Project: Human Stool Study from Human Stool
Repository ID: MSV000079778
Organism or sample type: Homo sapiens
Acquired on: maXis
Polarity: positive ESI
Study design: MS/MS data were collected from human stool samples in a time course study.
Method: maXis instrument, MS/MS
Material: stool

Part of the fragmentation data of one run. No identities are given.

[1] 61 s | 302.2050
107.0595|16
108.0698|38
109.0696|12
159.1145|17
169.0625|20
185.0807|55
186.0894|100
187.0925|11
204.0320|18
206.0290|11
219.0428|12
221.0580|66
223.0538|12
245.1275|12

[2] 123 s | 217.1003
107.0829|8
113.9656|10
118.0696|7
127.0546|9
143.0722|11
144.0817|100
145.0826|14
146.0878|8
158.9248|7
167.0704|7
175.0958|7
186.9281|9
194.9394|10
217.1013|7

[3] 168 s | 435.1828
102.0562|12
120.0799|18
136.0754|15
137.0795|9
150.0895|14
157.1327|12
178.0703|9
219.1482|10
253.0831|10
287.1090|18
329.1812|10
354.2016|11
361.1452|48
435.1863|100

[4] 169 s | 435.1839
136.0737|10
143.0850|15
151.0958|11
187.1046|9
192.1115|9
201.1200|9
219.1323|9
263.0718|10
272.1129|10
287.1091|13
295.0831|11
361.1480|28
398.1772|9
435.1830|100

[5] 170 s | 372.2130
101.0689|17
120.0827|100
130.0956|17
137.0882|17
139.0862|18
140.0839|16
175.1212|62
181.0988|20
219.1499|16
226.1196|18
255.1461|44
272.1680|24
352.1994|16
369.2197|28

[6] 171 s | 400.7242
120.0813|100
121.0849|18
173.0951|32
180.1082|18
181.0964|23
194.1307|22
209.0983|42
219.1473|43
229.1548|17
237.1316|18
255.1432|18
283.1393|26
312.1641|34
329.1976|31

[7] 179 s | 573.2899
187.1090|100
188.1106|16
216.1022|16
217.0820|33
244.1301|15
256.0941|13
273.1213|29
274.1039|38
274.1458|19
327.1375|19
341.1906|13
359.1935|18
387.1740|13
443.2269|15

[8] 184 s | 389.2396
91.0135|9
110.0734|9
128.1055|13
136.0794|17
143.1204|10
155.1169|11
157.1341|15
173.1272|100
174.1282|10
187.1444|10
189.1239|11
217.1364|9
305.1449|9
387.1864|10

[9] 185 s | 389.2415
108.0855|11
120.0846|15
128.1103|12
129.1256|10
132.1019|10
136.0768|16
143.1219|10
154.9961|12
155.1189|16
173.1296|100
174.1352|15
201.1231|24
223.0617|10
258.0573|12

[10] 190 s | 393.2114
120.0816|11
132.0992|7
136.0771|12
169.1315|8
181.0861|6
185.1693|8
192.1033|11
244.0910|6
278.1445|5
311.1686|8
327.1659|6
329.1763|7
347.1881|6
393.2101|100

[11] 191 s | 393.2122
120.0835|7
136.0755|13
166.0883|5
185.1662|10
192.1036|4
237.1211|6
267.1572|4
277.1304|9
279.1350|10
311.1628|5
327.1612|5
347.1943|5
391.2268|5
393.2111|100

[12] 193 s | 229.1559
122.0982|8
128.0588|7
134.0617|12
154.0657|37
155.0659|11
180.0635|6
181.0761|100
182.0790|27
182.1170|7
183.0791|7
184.0764|6
199.0872|57
200.0898|6
213.0957|6

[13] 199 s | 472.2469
129.1051|25
136.0769|16
143.1206|27
163.0372|16
187.1093|15
215.1384|30
220.0973|22
221.1039|24
229.1526|28
287.1225|16
313.1237|15
313.2034|15
427.2191|19
472.2468|100

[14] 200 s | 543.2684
110.0730|45
173.1298|8
182.0820|10
195.0873|19
233.1261|15
276.1427|7
279.1353|100
280.1365|21
324.1308|10
325.1339|10
336.2024|33
439.1544|32
440.1587|10
510.1992|15

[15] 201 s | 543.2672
110.0725|40
164.1215|8
195.0873|18
200.1359|8
279.1347|100
280.1372|25
324.1275|9
336.2054|22
393.2224|8
439.1598|29
440.1592|11
476.2124|8
482.2062|15
510.1954|16

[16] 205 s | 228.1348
117.0584|2
126.0473|2
127.0542|3
141.0574|3
153.0577|5
154.0660|39
155.0657|8
179.0606|6
180.0684|2
181.0768|100
182.0786|14
199.0872|45
200.0898|6
209.0712|3

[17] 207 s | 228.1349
105.0731|3
127.0547|4
145.0180|3
145.0640|3
153.0582|5
154.0656|49
155.0680|7
179.0611|4
180.0726|8
181.0767|100
182.0784|16
199.0876|57
200.0921|11
209.0722|5

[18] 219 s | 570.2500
92.0509|2
108.0459|9
109.0481|2
156.0129|100
157.0156|10
158.0091|4
199.1452|2
223.1107|2
270.1851|2
285.0223|75
286.0256|12
287.0200|28
288.0233|3
289.0189|2

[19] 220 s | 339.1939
126.0921|9
136.0779|20
137.0705|11
138.0855|9
151.0761|10
163.0872|26
164.0726|34
181.0981|39
182.0835|20
194.1177|12
196.0984|100
197.0824|39
199.0814|8
229.1563|24

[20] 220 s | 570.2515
92.0530|3
108.0461|15
109.0534|1
130.0168|3
132.0157|2
156.0131|100
157.0164|10
158.0074|5
199.1421|2
270.1811|2
285.0228|62
286.0257|11
287.0197|30
288.0216|4

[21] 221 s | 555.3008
120.0827|31
124.0762|18
140.0168|19
173.1329|24
215.1422|23
229.1605|48
230.1207|29
233.1026|21
267.1169|19
279.1343|25
287.0209|22
310.1460|21
318.1459|20
555.3030|100

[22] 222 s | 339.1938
120.0853|6
127.0898|6
136.0764|22
137.0607|8
151.0772|10
163.0882|22
164.0709|14
164.0932|9
181.0994|34
182.0830|9
183.1509|7
196.0977|100
197.0830|33
229.1549|8

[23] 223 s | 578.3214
136.0777|8
156.0115|9
159.0805|6
159.0973|6
173.1318|17
183.1146|21
198.1332|5
201.1239|6
215.1400|9
278.8589|5
279.1360|100
280.1414|22
282.1842|8
378.2021|8

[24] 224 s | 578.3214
155.1176|8
156.0140|25
182.0767|9
183.1134|16
185.1628|9
187.0843|8
200.1398|10
215.1401|15
221.1451|9
279.1337|100
280.1398|23
282.1816|9
295.1455|10
317.1896|9

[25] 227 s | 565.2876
120.0819|3
129.1047|4
156.0124|12
164.0706|3
201.1290|5
213.1630|3
230.1164|3
281.1307|4
281.1540|3
285.0199|14
285.1258|3
340.9791|3
347.1587|3
565.2875|100

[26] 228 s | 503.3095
120.0791|17
133.0868|100
136.0791|31
171.1104|17
177.1113|38
187.0879|28
187.1069|19
215.1387|17
229.0443|17
229.1588|21
259.1004|19
307.0020|16
309.1243|17
331.0781|20

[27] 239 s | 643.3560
214.1576|9
229.1469|11
235.0763|8
323.1062|10
325.1843|12
343.2077|10
345.7335|8
347.0801|8
411.2755|8
432.0830|9
479.9127|8
575.2773|9
641.2798|8
643.3575|100

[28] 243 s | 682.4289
133.0862|100
133.1079|18
134.0863|14
145.0874|30
171.1051|12
175.0981|19
177.1122|72
178.1142|13
189.1111|17
221.1391|18
277.1628|18
665.3964|18
666.4083|17
682.4274|17

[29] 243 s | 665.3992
127.0789|15
133.0872|100
134.0900|31
159.1169|14
177.1123|45
189.1108|17
200.1378|24
201.1232|16
214.0902|15
215.1393|17
221.1393|19
230.1501|15
246.1584|15
663.2306|18

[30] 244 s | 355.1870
113.0116|29
149.0197|29
152.0719|58
166.0886|38
167.0742|40
189.0758|33
194.0826|100
199.1813|33
287.1388|29
306.1996|31
318.2145|29
330.6541|34
349.1870|29
352.6764|57

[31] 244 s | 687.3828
167.0740|3
182.0916|2
185.1746|2
187.1084|2
199.1155|1
230.1117|3
245.0871|1
318.1152|2
324.1923|2
344.1662|2
344.2163|1
386.1816|1
391.1871|2
687.3843|100

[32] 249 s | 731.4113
133.0872|2
134.0914|1
136.0762|1
155.0800|1
244.0948|1
300.1576|1
313.0795|1
321.1346|1
342.1920|1
381.6998|1
473.1627|1
489.1950|1
577.3588|1
731.4128|100

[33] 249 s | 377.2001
120.0831|100
121.0858|10
132.1033|8
164.0749|8
172.1163|17
176.1079|9
188.0692|8
217.1419|11
219.1503|19
233.1678|11
263.1411|15
279.1764|11
349.1908|8
377.2017|13

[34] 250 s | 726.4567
101.0649|15
127.0759|10
133.0875|100
134.0930|13
145.0875|13
171.1066|10
177.1145|61
189.1125|23
215.1348|12
229.1628|16
233.1365|13
450.1568|10
709.4326|26
726.4578|13

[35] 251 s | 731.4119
166.0925|1
179.1562|1
233.1290|1
267.1100|1
304.1414|1
329.1259|1
386.1866|1
451.0765|1
480.4806|1
488.9091|1
543.6810|1
683.3780|1
729.3261|2
731.4122|100

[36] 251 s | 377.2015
104.0583|10
120.0831|100
132.1054|8
143.1211|8
172.1178|12
185.1654|13
217.1370|11
219.1539|12
233.1678|13
256.0990|11
263.1444|19
279.1732|11
349.1934|13
352.6733|9

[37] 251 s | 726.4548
110.0792|11
133.0872|100
145.0899|17
177.1154|53
189.1156|17
190.1155|13
215.1390|12
221.1380|19
239.1499|12
261.1530|12
295.1762|14
321.1328|11
611.3502|11
709.4325|20

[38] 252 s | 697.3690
127.0894|2
182.0822|2
187.1505|3
198.0851|2
228.1390|2
235.1128|3
279.1422|2
301.1534|2
306.1411|2
363.1270|2
471.2671|2
490.7961|2
695.3411|2
697.3698|100

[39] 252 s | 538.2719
120.0826|8
136.0780|100
137.0803|9
143.1181|11
159.0947|12
171.1147|14
188.0727|37
189.0800|12
205.0994|34
213.1593|6
323.1340|7
334.1787|9
368.1658|18
535.2612|7

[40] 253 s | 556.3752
136.0764|11
169.1005|12
182.0855|19
197.1350|11
199.1828|46
201.1244|11
214.1197|13
215.1454|13
217.1214|100
227.1778|39
228.1826|13
229.1560|38
269.1284|11
457.2567|12

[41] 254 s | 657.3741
141.0555|2
171.1159|2
173.1309|2
213.1013|2
215.1436|2
272.1585|2
321.1344|2
327.1705|2
347.1586|2
381.1171|2
485.2459|2
655.2520|2
655.3538|3
657.3735|100

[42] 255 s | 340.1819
109.0689|72
112.0883|52
122.0656|55
126.0935|78
130.0661|65
136.0783|75
140.1094|60
150.0570|100
152.0491|50
175.0875|62
196.0927|66
209.0886|53
243.1329|55
272.1330|60

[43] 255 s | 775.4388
133.0872|2
136.0727|1
171.1108|1
177.1199|1
190.1098|2
235.1470|1
310.1153|1
384.1615|1
387.0382|1
427.2133|1
437.2270|1
450.1013|1
577.2004|1
775.4377|100

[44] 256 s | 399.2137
120.0824|70
130.0659|32
136.0785|25
174.0893|24
207.1137|50
277.0931|29
305.1544|26
374.1772|22
374.6958|34
375.1925|34
393.2178|37
396.7059|35
397.2079|41
399.2119|100

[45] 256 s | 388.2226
129.1031|40
133.0889|97
136.0796|31
143.1177|37
146.0632|27
159.0946|56
173.0784|29
188.0719|59
217.1042|28
261.1288|62
305.1594|79
317.1595|41
361.1895|100
386.1790|29

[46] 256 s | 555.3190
120.0822|10
136.0763|10
166.0836|12
199.1828|33
200.1436|16
215.1342|15
217.1210|79
219.1520|11
227.1119|11
227.1768|21
229.1572|100
230.1600|22
339.1794|10
381.1263|9

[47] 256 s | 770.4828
131.0718|9
133.0881|100
134.0863|9
145.0874|16
171.1092|18
175.1012|10
177.1146|72
178.1159|9
189.1141|13
221.1378|17
233.1364|11
512.2556|10
753.4532|21
755.4618|10

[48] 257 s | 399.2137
110.0750|25
120.0826|29
129.1034|26
136.0799|38
144.0841|28
159.0951|34
163.0431|28
207.0621|36
207.1130|32
223.1588|24
307.1086|26
396.7117|45
397.2079|97
399.2137|100

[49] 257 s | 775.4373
133.0856|2
166.0974|1
177.1152|3
290.1346|2
301.1517|2
334.1279|2
340.1562|1
458.2782|2
464.7165|2
573.2908|2
592.1285|2
620.7330|1
645.0704|2
775.4364|100

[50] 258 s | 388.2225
99.0577|36
120.0865|19
132.0802|35
144.0834|19
159.0899|32
169.1373|18
187.0913|41
188.0712|25
196.1448|23
205.1320|100
215.1449|23
257.1284|18
315.1269|18
386.2054|22

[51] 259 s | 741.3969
176.1174|2
200.1383|2
204.1002|3
229.1550|2
326.1812|2
341.1483|3
393.1393|2
403.0703|2
540.2609|2
549.7087|2
721.4553|3
732.6866|2
739.4453|2
741.3954|100

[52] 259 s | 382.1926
116.0731|24
120.0828|100
139.0516|26
191.1220|25
194.1683|25
240.1203|31
248.1110|32
249.0324|40
270.1375|26
295.1974|30
331.2184|36
362.1401|24
363.1787|23
382.1938|51

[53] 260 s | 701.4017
133.0857|3
137.0693|3
159.1042|3
180.0831|3
185.1004|3
341.1703|2
342.2045|2
349.0555|3
373.1767|3
387.1401|3
411.1552|3
571.3179|2
699.3531|3
701.4005|100

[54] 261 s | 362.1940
130.0724|68
151.0702|69
177.1053|89
191.0923|67
206.0729|84
218.0839|82
227.1090|100
229.1115|75
245.1579|71
249.1562|67
289.1775|77
315.1342|70
339.1100|73
360.1955|93

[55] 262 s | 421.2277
123.0443|9
137.0646|8
245.0715|9
257.0919|12
261.1262|9
305.1559|13
349.1843|8
361.1889|12
405.2155|8
418.2262|11
418.7192|36
419.1594|10
419.2334|16
421.2263|100

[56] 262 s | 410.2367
120.0856|30
133.0881|52
136.0778|40
172.1146|49
217.1023|49
273.1357|31
305.1594|94
317.1559|53
331.1724|45
349.1874|100
359.1720|34
361.1878|74
393.2137|99
405.2101|92

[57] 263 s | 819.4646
134.0900|1
155.0788|2
179.1188|2
213.1562|1
260.0970|1
295.1402|1
329.2242|1
347.1242|1
397.1796|1
459.2039|1
684.3018|1
816.3660|3
817.3698|2
819.4657|100

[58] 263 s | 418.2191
143.1215|12
167.0743|11
171.1150|11
207.0541|11
251.0777|12
257.0879|16
277.1021|11
287.1315|11
305.1562|12
330.1723|11
396.2025|34
396.7023|18
405.2129|13
418.2169|100

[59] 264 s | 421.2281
133.0882|13
235.0528|15
249.1663|14
254.0799|16
257.0880|39
319.1573|14
331.2245|19
393.2081|15
396.7131|26
406.2203|15
418.2149|20
418.7133|20
419.2294|19
421.2267|100

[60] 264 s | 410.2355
254.0862|15
259.0886|12
261.1336|11
272.0948|42
273.0985|26
284.0981|10
285.1011|51
286.1076|13
374.1436|32
375.1464|15
392.1538|100
393.1559|28
393.2162|14
405.2138|9

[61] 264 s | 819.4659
111.0454|3
143.1226|3
183.8721|4
269.8752|4
276.1086|3
460.2628|4
465.1715|3
485.2460|3
522.6332|3
562.3832|3
682.7639|3
816.3781|3
817.3734|5
819.4642|100

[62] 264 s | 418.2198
120.0821|21
132.0812|28
159.0932|38
163.0323|15
164.0709|15
166.0882|19
205.0971|17
261.1393|16
277.1016|17
286.1434|24
351.1309|19
396.2008|20
396.7148|18
418.2179|100

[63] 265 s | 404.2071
120.0822|31
131.0761|26
132.0813|33
136.0756|47
161.0615|22
174.0947|21
187.0827|24
228.0988|21
234.0736|22
245.0678|22
248.1299|25
261.0791|21
269.1051|22
404.2051|100

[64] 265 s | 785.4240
132.0842|5
196.0967|7
204.1003|4
281.1553|4
410.1597|4
463.2118|6
486.2756|4
552.1445|4
594.1239|4
605.6868|4
672.4877|4
701.0638|4
732.7829|4
785.4228|100

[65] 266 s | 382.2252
100.0517|39
111.0465|36
133.0878|51
161.0654|50
166.0883|81
189.0484|53
233.0706|87
240.1247|100
245.0712|44
249.1172|57
251.0859|35
259.0868|34
263.0854|38
359.1764|56

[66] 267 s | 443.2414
120.0826|9
136.0808|13
173.1303|8
185.1689|6
261.1310|9
349.1892|12
393.2151|16
405.2148|11
406.2205|5
437.2368|8
440.2347|15
440.7353|16
441.2331|13
443.2416|100

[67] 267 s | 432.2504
133.0872|75
145.0860|24
159.0774|29
217.1078|50
261.1352|59
273.1331|28
305.1612|82
317.1621|41
331.1688|31
349.1837|94
361.1888|57
393.2136|100
394.2190|24
405.2141|93

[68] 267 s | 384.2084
120.0826|25
130.0930|24
136.0762|35
147.0428|24
165.0746|23
166.0910|68
186.0864|23
194.0798|26
208.0977|38
240.1227|100
241.1313|30
262.1422|24
322.1496|23
384.2137|43

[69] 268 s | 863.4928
200.1424|2
217.1177|2
272.1366|2
354.2209|2
403.1986|2
410.1682|2
468.2209|2
526.1843|2
560.1987|2
626.3036|2
843.5148|2
859.3978|2
860.3856|2
863.4937|100

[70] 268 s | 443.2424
120.0831|11
136.0777|18
144.0784|16
166.0901|9
261.1333|11
283.1512|19
317.1582|10
349.1870|14
393.2110|11
405.2199|11
440.2376|14
440.7342|25
441.2579|10
443.2422|100

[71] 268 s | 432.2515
120.0821|63
133.0923|45
144.0765|49
261.1343|57
305.1605|82
317.1592|49
349.1883|96
361.1920|52
386.2520|38
393.2166|100
394.2188|48
405.2170|49
430.3416|43
432.2466|41

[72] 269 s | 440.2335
120.0830|19
136.0777|12
305.1623|12
317.1545|14
349.1868|15
350.1925|13
361.1834|10
393.2151|14
405.2107|18
418.2249|13
418.7214|12
419.2337|12
437.2459|10
440.2340|100

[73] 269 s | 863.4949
133.0888|4
177.1107|4
177.1180|5
230.1159|4
350.1814|3
423.2056|3
452.1591|4
509.2925|3
532.2395|4
597.3324|3
661.3461|5
708.5698|3
860.4106|4
863.4929|100

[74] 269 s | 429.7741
101.0613|75
120.0835|67
133.0883|100
137.0612|51
145.0877|63
157.1364|42
173.0795|58
217.1098|37
305.1635|85
349.1832|62
361.1835|74
393.2151|81
405.2113|57
412.1929|44

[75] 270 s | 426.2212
99.0470|8
112.0908|8
120.0838|16
133.0899|15
157.1340|10
175.1197|9
197.1023|10
210.1154|17
240.0811|7
260.1140|8
394.2152|10
404.2699|7
424.2097|7
426.2204|100

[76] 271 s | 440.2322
120.0833|55
123.0799|15
136.0774|100
170.0641|19
177.1159|22
233.0710|17
255.1179|17
261.1324|15
315.1328|22
362.6741|15
393.2173|16
418.2233|17
437.2416|18
440.2335|47

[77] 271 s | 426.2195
110.0711|16
111.0492|21
136.0792|17
155.0693|16
165.0993|20
176.0571|19
208.1171|20
210.1144|33
229.1081|15
259.1497|15
304.1440|31
357.2279|14
395.2597|18
426.2213|100

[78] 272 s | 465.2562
136.0825|8
194.1037|6
277.1015|6
317.1655|6
349.1874|12
393.2132|13
405.2126|10
440.7340|7
441.2318|6
449.2412|10
462.2479|25
462.7467|24
463.2449|15
465.2542|100

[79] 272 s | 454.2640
133.0882|65
177.1124|34
199.1834|32
217.1060|32
229.1584|58
261.1349|38
305.1641|64
317.1589|32
349.1880|100
361.1912|32
393.2134|65
405.2129|51
437.2417|50
449.2426|55

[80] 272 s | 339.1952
108.0461|3
124.0783|7
136.0781|50
137.0807|6
138.0915|3
150.0584|5
152.0745|3
153.0732|3
164.0731|100
165.0786|8
182.0835|16
183.0851|3
212.1093|3
289.1546|4

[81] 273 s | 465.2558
120.0812|5
144.0793|6
305.1595|8
349.1911|6
361.1914|5
394.2106|5
405.2135|14
437.2431|13
440.2440|6
449.2452|8
462.2459|27
462.7477|21
463.2505|5
465.2539|100

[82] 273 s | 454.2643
120.0833|31
133.0898|87
177.1130|60
217.1071|33
229.1565|57
305.1609|86
331.1837|29
349.1877|100
361.1874|60
393.2155|100
405.2115|59
437.2417|86
449.2401|94
450.2348|48

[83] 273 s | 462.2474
120.0819|16
217.1055|8
233.0709|10
277.0951|9
305.1604|8
349.1866|10
361.1873|7
393.2153|9
405.2167|9
437.2429|10
440.2310|7
449.2437|13
450.2440|6
462.2466|100

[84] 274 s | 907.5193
197.0976|3
249.1584|3
295.1783|3
301.1678|3
385.1527|3
403.0511|3
421.1700|3
507.1055|3
510.5937|3
568.5477|3
572.7358|3
589.8639|3
883.2292|3
907.5187|100

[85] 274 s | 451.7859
101.0637|39
120.0833|46
133.0875|73
136.0773|37
145.0898|54
177.1145|55
210.1145|56
229.1593|49
305.1614|36
349.1905|84
393.2137|100
405.2161|63
437.2464|61
449.2372|34

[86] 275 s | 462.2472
215.0826|16
277.1335|15
305.1632|25
306.1615|17
321.1249|16
349.1844|20
361.1888|27
393.2170|27
396.7177|15
405.2194|28
437.2410|37
445.2203|16
446.3303|19
462.2462|100

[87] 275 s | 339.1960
120.0817|3
126.0952|4
136.0785|53
137.0829|6
148.0837|2
160.0771|2
164.0737|100
165.0760|14
177.0705|3
182.0829|22
183.0828|2
196.1012|3
218.1211|2
293.0578|3

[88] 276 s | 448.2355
126.0560|7
133.0874|8
158.9951|6
180.1053|8
201.1276|7
207.1138|7
213.0893|6
251.1143|7
306.2155|7
393.2124|7
445.2344|11
445.7294|15
446.3291|9
448.2352|100

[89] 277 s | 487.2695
133.0891|8
177.1135|5
229.1561|5
349.1863|11
361.1884|4
393.2161|5
405.2130|5
449.2395|7
462.2445|6
481.2665|5
484.2603|24
484.7602|20
485.2607|10
487.2711|100

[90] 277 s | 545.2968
120.0835|19
133.0891|36
191.1306|13
200.1378|13
215.1438|19
229.1622|40
261.1347|14
349.1905|14
379.1915|14
542.2903|20
542.7936|39
543.2920|46
543.7938|26
545.2949|100

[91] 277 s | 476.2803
120.0829|44
133.0892|68
145.0897|24
177.1135|36
229.1586|100
261.1378|43
305.1603|43
317.1601|26
349.1876|81
361.1877|53
393.2173|79
405.2173|40
437.2420|83
449.2440|56
